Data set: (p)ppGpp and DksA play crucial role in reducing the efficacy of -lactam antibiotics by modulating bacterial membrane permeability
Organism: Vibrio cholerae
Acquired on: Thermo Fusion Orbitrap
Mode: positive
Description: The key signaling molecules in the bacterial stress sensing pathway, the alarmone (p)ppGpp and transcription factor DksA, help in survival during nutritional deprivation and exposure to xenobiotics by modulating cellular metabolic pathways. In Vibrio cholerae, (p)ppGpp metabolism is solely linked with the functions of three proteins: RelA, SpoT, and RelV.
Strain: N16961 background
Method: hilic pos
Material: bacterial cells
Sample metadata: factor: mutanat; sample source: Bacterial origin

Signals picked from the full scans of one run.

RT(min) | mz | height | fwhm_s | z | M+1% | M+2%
18.29 | 351.3300 | 5.3e3 | 35 | - | - | -
18.32 | 183.1380 | 5.7e3 | 105 | - | - | -
18.35 | 136.0216 | 3.7e4 | 316 | - | - | -
18.35 | 446.1194 | 3.3e4 | 231 | - | - | -
18.35 | 466.1397 | 2.5e4 | 222 | - | - | -
18.35 | 126.0550 | 6.6e3 | 316 | - | - | -
18.38 | 371.1013 | 1.5e4 | 178 | - | - | -
18.38 | 429.0889 | 8.1e3 | 204 | - | - | -
18.41 | 140.1152 | 1.6e4 | 204 | - | - | -
18.41 | 129.1023 | 5.9e3 | 133 | - | - | -
18.44 | 79.0214 | 4.1e4 | 178 | - | - | -
18.44 | 420.3191 | 3.5e4 | 729 | - | - | -
18.44 | 101.0598 | 2.3e4 | 373 | - | - | -
18.44 | 99.1169 | 9.6e3 | 344 | - | - | -
18.44 | 219.1744 | 7.2e3 | 176 | - | - | -
18.44 | 466.1488 | 6.4e3 | 25 | - | - | -
18.44 | 352.7619 | 5.6e3 | 117 | - | - | -
18.44 | 282.8397 | 5.4e3 | 76 | - | - | -
18.47 | 137.1325 | 3.4e4 | 318 | - | - | -
18.47 | 195.1227 | 9.4e3 | 16 | - | - | -
18.47 | 163.0390 | 6.5e3 | 179 | - | - | -
18.47 | 157.0860 | 5.6e3 | 296 | - | - | -
18.50 | 203.2230 | 4.0e4 | 305 | - | - | -
18.50 | 234.2428 | 1.6e4 | 163 | - | - | -
18.50 | 143.0816 | 5.3e3 | 82 | - | - | -
18.50 | 252.9188 | 5.2e3 | 89 | - | - | -
18.53 | 86.0602 | 8.2e3 | 98 | - | - | -
18.53 | 183.1016 | 7.4e3 | 160 | - | - | -
18.53 | 87.0442 | 6.2e3 | 94 | - | - | -
18.56 | 107.0704 | 2.0e4 | 722 | - | - | -
18.56 | 219.0176 | 1.2e4 | 169 | - | - | -
18.56 | 158.9965 | 1.2e4 | 252 | - | - | -
18.56 | 202.0561 | 7.7e3 | 248 | - | - | -
18.59 | 184.0455 | 2.2e4 | 275 | - | - | -
18.59 | 195.1228 | 1.2e4 | 20 | - | - | -
18.59 | 197.1536 | 8.5e3 | 142 | - | - | -
18.62 | 469.2772 | 7.6e3 | 277 | - | - | -
18.62 | 269.2476 | 6.1e3 | 170 | - | - | -
18.62 | 334.7903 | 5.4e3 | 64 | - | - | -
18.65 | 305.2516 | 2.0e4 | 273 | - | - | -
18.65 | 218.0336 | 1.5e4 | 272 | - | - | -
18.65 | 684.5656 | 6.1e3 | 9 | - | - | -
18.65 | 225.1850 | 5.4e3 | 69 | - | - | -
18.68 | 124.0394 | 5.4e4 | 85 | - | - | -
18.68 | 143.1067 | 1.3e4 | 181 | - | - | -
18.68 | 266.8392 | 6.0e3 | 139 | - | - | -
18.68 | 194.1539 | 5.2e3 | 21 | - | - | -
18.71 | 467.1406 | 6.2e3 | 73 | - | - | -
18.74 | 134.0812 | 7.3e3 | 277 | - | - | -
18.77 | 94.9297 | 5.0e4 | 12 | - | - | -
18.77 | 136.0758 | 9.2e3 | 59 | - | - | -
18.80 | 152.1282 | 1.2e4 | 280 | - | - | -
18.80 | 114.0663 | 7.4e3 | 268 | - | - | -
18.80 | 177.0546 | 6.3e3 | 37 | - | - | -
18.80 | 162.0761 | 6.0e3 | 140 | - | - | -
18.83 | 199.1329 | 5.3e3 | 64 | - | - | -
18.86 | 263.2493 | 9.7e3 | 16 | - | - | -
18.88 | 421.3222 | 6.8e3 | 83 | - | - | -
18.88 | 204.2264 | 5.8e3 | 87 | - | - | -
18.91 | 221.1536 | 9.1e3 | 154 | - | - | -
18.91 | 174.1125 | 5.6e3 | 225 | - | - | -
18.94 | 125.0710 | 8.7e3 | 305 | - | - | -
18.94 | 310.3105 | 5.3e3 | 11 | - | - | -
18.97 | 122.0813 | 8.9e4 | 414 | - | - | -
19.00 | 175.1635 | 1.1e4 | 108 | - | - | -
19.00 | 215.1642 | 1.1e4 | 101 | - | - | -
19.00 | 211.1693 | 5.8e3 | 140 | - | - | -
19.03 | 297.2173 | 2.5e4 | 238 | 1 | 22 | -
19.03 | 180.1594 | 1.2e4 | 566 | - | - | -
19.03 | 345.0871 | 6.4e3 | 220 | - | - | -
19.06 | 139.0503 | 1.0e4 | 96 | - | - | -
19.06 | 75.0554 | 7.6e3 | 183 | - | - | -
19.06 | 276.2533 | 7.6e3 | 12 | - | - | -
19.06 | 300.2899 | 5.7e3 | 16 | - | - | -
19.06 | 274.8266 | 5.6e3 | 256 | - | - | -
19.09 | 264.2534 | 1.9e4 | 653 | - | - | -
19.09 | 89.0599 | 1.2e4 | 408 | - | - | -
19.09 | 221.1384 | 6.5e3 | 53 | - | - | -
19.12 | 309.2466 | 6.4e3 | 117 | - | - | -
19.12 | 467.1405 | 5.5e3 | 21 | - | - | -
19.15 | 263.2493 | 9.2e3 | 48 | - | - | -
19.15 | 109.1013 | 5.4e3 | 30 | - | - | -
19.18 | 123.0554 | 3.5e4 | 323 | - | - | -
19.18 | 151.0965 | 1.5e4 | 280 | - | - | -
19.18 | 348.3110 | 6.2e3 | 192 | - | - | -
19.21 | 104.0707 | 1.1e4 | 453 | - | - | -
19.21 | 181.1223 | 5.8e3 | 74 | - | - | -
19.21 | 416.2151 | 5.7e3 | 16 | - | - | -
19.21 | 284.8054 | 5.4e3 | 76 | - | - | -
19.27 | 195.1229 | 1.2e4 | 66 | - | - | -
19.27 | 272.2221 | 9.8e3 | 25 | - | - | -
19.27 | 98.0602 | 5.6e3 | 28 | - | - | -
19.27 | 168.1231 | 5.5e3 | 41 | - | - | -
19.30 | 255.2431 | 6.5e3 | 91 | - | - | -
19.30 | 253.2163 | 5.7e3 | 80 | - | - | -
19.30 | 364.7330 | 5.6e3 | 39 | - | - | -
19.33 | 163.1329 | 8.0e4 | 231 | 1 | 11 | -
19.33 | 292.7926 | 5.7e3 | 39 | - | - | -
19.33 | 378.6751 | 5.5e3 | 30 | - | - | -
19.36 | 295.2269 | 6.3e3 | 14 | - | - | -
19.39 | 194.1176 | 4.5e4 | 130 | - | - | -
19.39 | 375.0794 | 1.5e4 | 9 | - | - | -
19.39 | 297.2420 | 9.6e3 | 14 | - | - | -
19.39 | 283.2632 | 7.1e3 | 12 | - | - | -
19.39 | 416.2680 | 6.6e3 | 7 | - | - | -
19.39 | 123.0846 | 5.7e3 | 21 | - | - | -
19.42 | 299.2582 | 1.6e4 | 14 | - | - | -
19.42 | 286.2378 | 8.2e3 | 82 | - | - | -
19.42 | 460.2940 | 7.7e3 | 9 | - | - | -
19.42 | 337.2141 | 6.1e3 | 7 | - | - | -
19.42 | 440.2678 | 5.5e3 | 9 | - | - | -
19.45 | 389.0950 | 3.6e4 | 11 | - | - | -
19.45 | 463.0278 | 1.2e4 | 9 | - | - | -
19.45 | 373.1211 | 1.1e4 | 9 | - | - | -
19.45 | 465.0252 | 6.1e3 | 7 | - | - | -
19.45 | 391.0929 | 5.3e3 | 7 | - | - | -
19.48 | 403.1107 | 3.3e4 | 9 | 1 | 24 | -
19.48 | 387.1369 | 1.1e4 | 7 | - | - | -
19.48 | 318.8427 | 9.3e3 | 174 | - | - | -
19.48 | 477.0432 | 8.5e3 | 7 | - | - | -
19.51 | 136.0618 | 3.3e4 | 44 | - | - | -
19.51 | 131.0816 | 1.7e4 | 744 | - | - | -
19.51 | 110.0601 | 5.7e3 | 128 | - | - | -
19.51 | 372.8300 | 5.3e3 | 50 | - | - | -
19.51 | 544.5118 | 5.3e3 | 11 | - | - | -
19.53 | 332.1623 | 3.9e4 | 12 | - | - | -
19.53 | 194.1539 | 1.4e4 | 20 | - | - | -
19.53 | 186.1489 | 5.4e3 | 41 | - | - | -
19.56 | 276.1958 | 8.0e4 | 16 | 1 | 19 | -
19.56 | 572.4370 | 2.8e4 | 7 | - | - | -
19.56 | 327.0082 | 2.4e4 | 14 | - | - | -
19.56 | 818.3592 | 2.1e4 | 7 | - | - | -
19.56 | 660.4894 | 2.1e4 | 7 | - | - | -
19.56 | 704.5157 | 1.8e4 | 7 | - | - | -
19.56 | 748.5422 | 1.2e4 | 7 | - | - | -
19.56 | 226.1802 | 1.2e4 | 69 | - | - | -
19.56 | 212.1645 | 1.1e4 | 20 | - | - | -
19.56 | 332.2796 | 8.8e3 | 9 | - | - | -
19.56 | 310.2014 | 8.4e3 | 21 | - | - | -
19.56 | 564.3382 | 6.8e3 | 7 | - | - | -
19.56 | 173.0823 | 6.7e3 | 27 | - | - | -
19.56 | 534.2910 | 6.6e3 | 7 | - | - | -
19.56 | 542.5145 | 5.3e3 | 41 | - | - | -
19.59 | 468.3896 | 9.0e4 | 9 | 1 | 26 | -
19.59 | 556.4421 | 8.2e4 | 9 | 1 | 30 | -
19.59 | 343.2956 | 7.6e4 | 9 | 1 | 22 | -
19.59 | 584.4735 | 7.4e4 | 9 | 1 | 29 | -
19.59 | 600.4683 | 7.0e4 | 9 | 1 | 34 | -
19.59 | 484.2542 | 6.6e4 | 9 | 1 | 28 | -
19.59 | 702.5363 | 6.4e4 | 9 | 1 | 29 | -
19.59 | 628.4997 | 5.3e4 | 11 | 1 | 39 | -
19.59 | 644.4944 | 5.1e4 | 7 | 1 | 39 | -
19.59 | 746.5626 | 4.4e4 | 9 | 1 | 40 | -
19.59 | 672.5257 | 3.6e4 | 7 | 1 | 39 | -
19.59 | 634.4526 | 3.3e4 | 9 | 1 | 34 | -
19.59 | 688.5205 | 3.1e4 | 9 | 1 | 40 | -
19.59 | 732.5469 | 2.6e4 | 9 | - | - | -
19.59 | 528.4108 | 2.6e4 | 7 | - | - | -
19.59 | 329.0052 | 2.5e4 | 12 | - | - | -
19.59 | 716.5520 | 2.5e4 | 7 | - | - | -
19.59 | 790.5887 | 2.5e4 | 7 | 1 | 33 | -
19.59 | 620.4369 | 2.2e4 | 5 | - | - | -
19.59 | 616.4632 | 2.2e4 | 7 | - | - | -
19.59 | 484.3846 | 2.1e4 | 7 | - | - | -
19.59 | 678.4789 | 2.0e4 | 7 | - | - | -
19.59 | 591.3871 | 2.0e4 | 7 | - | - | -
19.59 | 440.3583 | 2.0e4 | 9 | - | - | -
19.59 | 238.1802 | 2.0e4 | 14 | - | - | -
19.59 | 278.1751 | 1.9e4 | 11 | - | - | -
19.59 | 396.3320 | 1.7e4 | 7 | - | - | -
19.59 | 760.5782 | 1.6e4 | 9 | - | - | -
19.59 | 532.3846 | 1.6e4 | 7 | - | - | -
19.59 | 722.5052 | 1.4e4 | 7 | - | - | -
19.59 | 288.2534 | 1.3e4 | 11 | - | - | -
19.59 | 621.3967 | 1.3e4 | 9 | - | - | -
19.59 | 776.5731 | 1.2e4 | 9 | - | - | -
19.59 | 176.0932 | 1.2e4 | 48 | - | - | -
19.59 | 505.1834 | 1.2e4 | 9 | - | - | -
19.59 | 381.2514 | 1.2e4 | 9 | - | - | -
19.59 | 488.3583 | 1.1e4 | 7 | - | - | -
19.59 | 502.2435 | 1.0e4 | 9 | - | - | -
19.59 | 267.1720 | 1.0e4 | 14 | - | - | -
19.59 | 330.2641 | 1.0e4 | 9 | - | - | -
19.59 | 444.3320 | 9.4e3 | 7 | - | - | -
19.59 | 98.0714 | 9.0e3 | 66 | - | - | -
19.59 | 394.2895 | 7.7e3 | 18 | - | - | -
19.59 | 368.2199 | 7.6e3 | 12 | - | - | -
19.59 | 177.0546 | 6.0e3 | 7 | - | - | -
19.59 | 111.0666 | 5.9e3 | 46 | - | - | -
19.62 | 496.4208 | 8.5e4 | 9 | 1 | 26 | -
19.62 | 540.4471 | 8.0e4 | 9 | 1 | 27 | -
19.62 | 452.3946 | 7.3e4 | 9 | 1 | 24 | -
19.62 | 424.3633 | 6.3e4 | 9 | 1 | 23 | -
19.62 | 432.2382 | 5.7e4 | 11 | 1 | 30 | -
19.62 | 394.3529 | 5.3e4 | 9 | - | - | -
19.62 | 205.0859 | 4.8e4 | 11 | - | - | -
19.62 | 546.4002 | 3.8e4 | 11 | 1 | 36 | -
19.62 | 380.3371 | 3.6e4 | 9 | - | - | -
19.62 | 590.4264 | 3.5e4 | 7 | 1 | 40 | -
19.62 | 473.2648 | 3.4e4 | 11 | - | - | -
19.62 | 502.3739 | 3.4e4 | 7 | - | - | -
19.62 | 415.2116 | 3.4e4 | 11 | - | - | -
19.62 | 169.1336 | 3.4e4 | 32 | - | - | -
19.62 | 371.3265 | 3.2e4 | 9 | - | - | -
19.62 | 346.2773 | 2.6e4 | 9 | - | - | -
19.62 | 458.3477 | 2.5e4 | 9 | - | - | -
19.62 | 208.1696 | 2.5e4 | 12 | - | - | -
19.62 | 210.1852 | 1.9e4 | 12 | - | - | -
19.62 | 503.3346 | 1.8e4 | 9 | - | - | -
19.62 | 228.1959 | 1.8e4 | 9 | - | - | -
19.62 | 547.3609 | 1.8e4 | 9 | - | - | -
19.62 | 209.1648 | 1.7e4 | 11 | - | - | -
19.62 | 428.3371 | 1.6e4 | 9 | - | - | -
19.62 | 459.3083 | 1.5e4 | 9 | - | - | -
19.62 | 635.4135 | 1.4e4 | 7 | - | - | -
19.62 | 223.0965 | 1.3e4 | 12 | - | - | -
19.62 | 453.1675 | 1.2e4 | 7 | - | - | -
19.62 | 237.1962 | 1.2e4 | 16 | - | - | -
19.62 | 272.2585 | 1.2e4 | 20 | - | - | -
19.62 | 316.2846 | 1.1e4 | 7 | - | - | -
19.62 | 489.3188 | 1.1e4 | 7 | - | - | -
19.62 | 294.2065 | 9.9e3 | 16 | - | - | -
19.62 | 533.3446 | 8.9e3 | 11 | - | - | -
19.62 | 414.3215 | 8.2e3 | 9 | - | - | -
19.62 | 331.0023 | 8.1e3 | 14 | - | - | -
19.62 | 314.2690 | 7.7e3 | 11 | - | - | -
19.62 | 473.3246 | 7.4e3 | 9 | - | - | -
19.62 | 376.2596 | 6.1e3 | 50 | - | - | -
19.65 | 293.1748 | 5.6e4 | 9 | 1 | 21 | -
19.65 | 353.0787 | 4.7e4 | 9 | - | - | -
19.65 | 315.1227 | 4.4e4 | 9 | - | - | -
19.65 | 149.0597 | 4.1e4 | 9 | - | - | -
19.65 | 408.3685 | 4.0e4 | 7 | - | - | -
19.65 | 332.1493 | 3.9e4 | 9 | - | - | -
19.65 | 343.1541 | 3.6e4 | 9 | - | - | -
19.65 | 163.0754 | 3.3e4 | 9 | - | - | -
19.65 | 307.1905 | 3.1e4 | 11 | - | - | -
19.65 | 381.1099 | 2.3e4 | 7 | - | - | -
19.65 | 352.3210 | 2.1e4 | 11 | - | - | -
19.65 | 360.1807 | 2.0e4 | 9 | - | - | -
19.65 | 306.3004 | 1.9e4 | 27 | - | - | -
19.65 | 364.3422 | 1.9e4 | 14 | - | - | -
19.65 | 318.2064 | 1.6e4 | 9 | - | - | -
19.65 | 88.0217 | 1.4e4 | 9 | - | - | -
19.65 | 191.1040 | 1.4e4 | 48 | - | - | -
19.65 | 331.1307 | 1.3e4 | 9 | - | - | -
19.65 | 399.3582 | 1.3e4 | 7 | - | - | -
19.65 | 356.3160 | 1.2e4 | 11 | - | - | -
19.65 | 404.9556 | 1.2e4 | 11 | - | - | -
19.65 | 313.1434 | 1.2e4 | 9 | - | - | -
19.65 | 320.3160 | 1.1e4 | 28 | - | - | -
19.65 | 336.3261 | 1.0e4 | 9 | - | - | -
19.65 | 382.3317 | 9.9e3 | 11 | - | - | -
19.65 | 303.2895 | 8.6e3 | 18 | - | - | -
19.65 | 269.0270 | 8.0e3 | 7 | - | - | -
19.65 | 321.2061 | 8.0e3 | 7 | - | - | -
19.65 | 466.2930 | 7.7e3 | 12 | - | - | -
19.65 | 351.3299 | 6.3e3 | 28 | - | - | -
19.65 | 347.3157 | 5.9e3 | 28 | - | - | -
19.68 | 356.3524 | 7.3e4 | 12 | 1 | 22 | -
19.68 | 338.3418 | 7.2e4 | 16 | 1 | 23 | -
19.68 | 384.3473 | 5.4e4 | 14 | 1 | 25 | -
19.68 | 394.3083 | 4.6e4 | 14 | - | - | -
19.68 | 251.9811 | 4.5e4 | 14 | - | - | -
19.68 | 388.3422 | 3.6e4 | 14 | 1 | 22 | -
19.68 | 414.4056 | 3.1e4 | 18 | 1 | 28 | -
19.68 | 422.3032 | 2.7e4 | 14 | - | - | -
19.68 | 253.9795 | 1.9e4 | 16 | - | - | -
19.68 | 701.0050 | 1.6e4 | 7 | - | - | -
19.68 | 507.2280 | 1.6e4 | 9 | - | - | -
19.68 | 402.9556 | 1.6e4 | 11 | - | - | -
19.68 | 359.9834 | 1.4e4 | 14 | - | - | -
19.68 | 300.2898 | 1.1e4 | 9 | - | - | -
19.68 | 699.0064 | 1.0e4 | 7 | - | - | -
19.68 | 148.0250 | 1.0e4 | 11 | - | - | -
19.68 | 425.3051 | 9.9e3 | 18 | - | - | -
19.68 | 412.3898 | 8.7e3 | 7 | - | - | -
19.68 | 298.0574 | 8.6e3 | 9 | - | - | -
19.68 | 134.0713 | 6.2e3 | 32 | - | - | -
19.71 | 367.2381 | 5.6e4 | 11 | 1 | 29 | -
19.71 | 409.2716 | 3.7e4 | 14 | 1 | 24 | -
19.71 | 429.2403 | 3.5e4 | 14 | 1 | 36 | -
19.71 | 125.1074 | 3.1e4 | 20 | - | - | -
19.71 | 442.4005 | 2.1e4 | 18 | 1 | 28 | -
19.71 | 150.1125 | 2.0e4 | 121 | - | - | -
19.71 | 449.3375 | 8.7e3 | 12 | - | - | -
19.71 | 311.1642 | 7.8e3 | 16 | - | - | -
19.71 | 384.7722 | 7.6e3 | 12 | - | - | -
19.71 | 541.3925 | 7.0e3 | 7 | - | - | -
19.71 | 416.3736 | 6.6e3 | 7 | - | - | -
19.71 | 257.2476 | 6.3e3 | 101 | - | - | -
19.71 | 410.3742 | 6.2e3 | 9 | - | - | -
19.71 | 255.2431 | 5.9e3 | 14 | - | - | -
19.74 | 457.2716 | 1.1e4 | 14 | - | - | -
19.74 | 399.3470 | 1.0e4 | 14 | - | - | -
19.74 | 224.1071 | 9.6e3 | 9 | - | - | -
19.74 | 235.1230 | 9.5e3 | 7 | - | - | -
19.74 | 310.3105 | 8.6e3 | 32 | - | - | -
19.74 | 641.4445 | 8.5e3 | 9 | - | - | -
19.74 | 122.0965 | 7.4e3 | 53 | - | - | -
19.74 | 156.1383 | 6.6e3 | 20 | - | - | -
19.77 | 269.0994 | 1.5e4 | 14 | - | - | -
19.77 | 344.2657 | 1.2e4 | 76 | - | - | -
19.77 | 75.0554 | 5.9e3 | 37 | - | - | -
19.80 | 353.2224 | 5.1e4 | 14 | 1 | 25 | -
19.80 | 531.4079 | 3.5e4 | 16 | 1 | 44 | -
19.80 | 427.3784 | 1.7e4 | 21 | - | - | -
19.80 | 447.3471 | 1.1e4 | 14 | - | - | -
19.80 | 243.1829 | 8.5e3 | 12 | - | - | -
19.80 | 203.0855 | 7.9e3 | 83 | - | - | -
19.83 | 462.3613 | 1.8e4 | 20 | 1 | 29 | -
19.83 | 444.4049 | 1.6e4 | 21 | - | - | -
19.83 | 569.3638 | 1.6e4 | 14 | - | - | -
19.83 | 111.0918 | 1.1e4 | 46 | - | - | -
19.83 | 483.2906 | 9.5e3 | 28 | - | - | -
19.83 | 170.1540 | 8.8e3 | 34 | - | - | -
19.83 | 328.7356 | 6.0e3 | 76 | - | - | -
19.86 | 181.1699 | 7.3e4 | 18 | 1 | 15 | -
19.86 | 153.1387 | 1.9e4 | 27 | - | - | -
19.86 | 169.0760 | 9.4e3 | 12 | - | - | -
19.86 | 314.7876 | 7.6e3 | 64 | - | - | -
19.89 | 237.2325 | 1.8e4 | 12 | - | - | -
19.89 | 708.5114 | 7.4e3 | 23 | - | - | -
19.89 | 612.1817 | 6.3e3 | 34 | - | - | -
19.89 | 436.6472 | 5.2e3 | 71 | - | - | -
19.92 | 209.2012 | 1.5e4 | 12 | - | - | -
19.92 | 223.2169 | 1.5e4 | 12 | - | - | -
19.92 | 408.7229 | 6.0e3 | 66 | - | - | -
19.95 | 663.4537 | 8.0e4 | 21 | 1 | 58 | 11
19.95 | 195.1856 | 7.8e4 | 12 | 1 | 11 | -
19.95 | 515.4130 | 4.8e4 | 21 | 1 | 32 | -
19.95 | 701.4097 | 3.6e4 | 18 | 1 | 42 | -
19.95 | 288.2898 | 2.8e4 | 25 | 1 | 23 | -
19.95 | 368.7224 | 7.7e3 | 89 | - | - | -
19.95 | 246.7897 | 7.0e3 | 80 | - | - | -
19.95 | 292.7926 | 6.4e3 | 64 | - | - | -
19.95 | 487.2189 | 5.7e3 | 60 | - | - | -
19.98 | 721.5068 | 6.1e4 | 25 | 1 | 55 | 14
19.98 | 139.1230 | 3.1e4 | 28 | - | - | -
19.98 | 167.1543 | 2.2e4 | 23 | - | - | -
19.98 | 573.4660 | 2.1e4 | 18 | 1 | 37 | -
19.98 | 228.8179 | 1.3e4 | 106 | - | - | -
19.98 | 350.7642 | 9.4e3 | 59 | - | - | -
19.98 | 537.3951 | 9.1e3 | 23 | - | - | -
19.98 | 372.7463 | 8.4e3 | 51 | - | - | -
19.98 | 203.0811 | 8.1e3 | 75 | - | - | -
19.98 | 546.6534 | 5.7e3 | 62 | - | - | -
19.98 | 450.7207 | 5.6e3 | 28 | - | - | -
20.01 | 560.4713 | 9.4e3 | 20 | - | - | -
20.01 | 364.7330 | 9.3e3 | 64 | - | - | -
20.01 | 450.6164 | 6.5e3 | 66 | - | - | -
20.01 | 536.6036 | 6.0e3 | 46 | - | - | -
20.01 | 538.1628 | 5.8e3 | 50 | - | - | -
20.04 | 274.2741 | 2.1e4 | 16 | - | - | -
20.04 | 398.6731 | 1.3e4 | 87 | - | - | -
20.04 | 402.6680 | 8.9e3 | 114 | - | - | -
20.04 | 352.7619 | 7.8e3 | 50 | - | - | -
20.04 | 97.0762 | 6.6e3 | 57 | - | - | -
20.07 | 684.2031 | 2.4e4 | 44 | 1 | 63 | 46
20.07 | 384.6964 | 1.7e4 | 75 | - | - | -
20.07 | 136.0758 | 5.5e3 | 28 | - | - | -
20.10 | 300.7534 | 1.5e4 | 149 | - | - | -
20.10 | 600.5200 | 9.1e3 | 21 | - | - | -
20.10 | 334.7903 | 7.0e3 | 55 | - | - | -
20.10 | 562.6272 | 6.6e3 | 50 | - | - | -
20.10 | 555.3760 | 6.4e3 | 21 | - | - | -
20.13 | 316.7274 | 1.8e4 | 112 | - | - | -
20.13 | 326.7379 | 1.6e4 | 105 | - | - | -
20.13 | 760.2198 | 1.4e4 | 37 | - | - | -
20.13 | 426.6943 | 8.0e3 | 80 | - | - | -
20.13 | 460.6264 | 7.8e3 | 75 | - | - | -
20.13 | 268.8314 | 6.3e3 | 71 | - | - | -
20.13 | 284.7795 | 5.7e3 | 82 | - | - | -
20.16 | 202.1801 | 3.1e4 | 51 | - | - | -
20.16 | 168.8622 | 1.4e4 | 145 | - | - | -
20.16 | 424.6969 | 9.8e3 | 62 | - | - | -
20.16 | 649.4806 | 6.8e3 | 16 | - | - | -
20.16 | 532.5617 | 6.8e3 | 90 | - | - | -
20.16 | 382.7050 | 5.7e3 | 27 | - | - | -
20.16 | 456.6318 | 5.4e3 | 18 | - | - | -
20.19 | 324.7405 | 1.8e4 | 82 | - | - | -
20.19 | 308.7720 | 7.3e3 | 69 | - | - | -
20.19 | 263.2493 | 6.8e3 | 108 | - | - | -
20.19 | 484.6529 | 6.5e3 | 73 | - | - | -
20.19 | 204.2264 | 5.9e3 | 46 | - | - | -
20.19 | 410.7204 | 5.9e3 | 44 | - | - | -
20.19 | 286.7766 | 5.8e3 | 60 | - | - | -
20.22 | 221.1107 | 2.4e4 | 16 | - | - | -
20.22 | 628.5513 | 1.3e4 | 20 | - | - | -
20.22 | 215.2230 | 1.2e4 | 138 | - | - | -
20.22 | 761.2200 | 7.3e3 | 30 | - | - | -
20.22 | 268.1041 | 5.2e3 | 28 | - | - | -
20.22 | 388.7202 | 5.2e3 | 53 | - | - | -
20.25 | 94.9297 | 6.4e4 | 161 | - | - | -
20.25 | 758.2218 | 2.5e4 | 43 | - | - | -
20.25 | 163.1230 | 1.3e4 | 21 | - | - | -
20.25 | 309.2466 | 6.2e3 | 39 | - | - | -
20.25 | 526.5412 | 5.8e3 | 9 | - | - | -
20.27 | 656.5825 | 1.1e4 | 21 | 1 | 41 | -
20.27 | 304.2999 | 1.1e4 | 18 | - | - | -
